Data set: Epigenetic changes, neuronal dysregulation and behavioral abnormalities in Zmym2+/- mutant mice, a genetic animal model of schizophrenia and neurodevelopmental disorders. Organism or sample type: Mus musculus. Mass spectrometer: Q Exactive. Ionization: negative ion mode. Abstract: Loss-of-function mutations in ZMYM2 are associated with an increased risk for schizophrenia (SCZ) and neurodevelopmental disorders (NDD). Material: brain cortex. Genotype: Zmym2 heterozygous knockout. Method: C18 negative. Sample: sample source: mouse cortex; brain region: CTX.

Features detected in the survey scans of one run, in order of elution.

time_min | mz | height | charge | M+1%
17.17 | 172.063 | 8.4e5 | - | -
17.17 | 133.052 | 8.2e5 | - | -
17.17 | 157.052 | 7.6e5 | - | -
17.17 | 116.025 | 7.3e5 | - | -
17.17 | 92.025 | 6.9e5 | - | -
17.17 | 118.041 | 6.0e5 | - | -
17.17 | 91.030 | 5.8e5 | - | -
17.17 | 117.020 | 4.9e5 | - | -
17.17 | 132.057 | 4.4e5 | - | -
17.17 | 213.089 | 4.3e5 | - | -
17.17 | 121.052 | 3.5e5 | - | -
17.17 | 186.078 | 3.3e5 | - | -
17.17 | 93.009 | 2.6e5 | - | -
17.17 | 198.078 | 2.5e5 | - | -
17.19 | 149.975 | 3.1e5 | - | -
17.19 | 99.926 | 2.6e5 | - | -
17.20 | 116.025 | 5.3e5 | - | -
17.20 | 117.021 | 2.8e5 | - | -
17.21 | 146.011 | 1.3e6 | - | -
17.21 | 117.929 | 1.4e6 | - | -
17.21 | 137.892 | 1.3e6 | - | -
17.21 | 150.991 | 1.2e6 | - | -
17.22 | 107.036 | 2.5e6 | - | -
17.22 | 145.052 | 1.2e6 | - | -
17.22 | 83.025 | 8.4e5 | - | -
17.22 | 133.052 | 7.0e5 | - | -
17.22 | 120.057 | 4.8e5 | - | -
17.22 | 118.041 | 4.2e5 | - | -
17.22 | 147.067 | 3.7e5 | - | -
17.22 | 132.057 | 3.0e5 | - | -
17.22 | 121.052 | 2.8e5 | - | -
17.22 | 186.078 | 2.8e5 | - | -
17.22 | 150.002 | 4.6e5 | - | -
17.23 | 137.892 | 1.2e6 | - | -
17.23 | 149.989 | 8.3e5 | - | -
17.23 | 131.036 | 2.3e6 | - | -
17.23 | 132.900 | 1.6e6 | - | -
17.23 | 159.067 | 2.9e5 | - | -
17.24 | 130.041 | 7.4e5 | - | -
17.24 | 157.052 | 6.0e5 | - | -
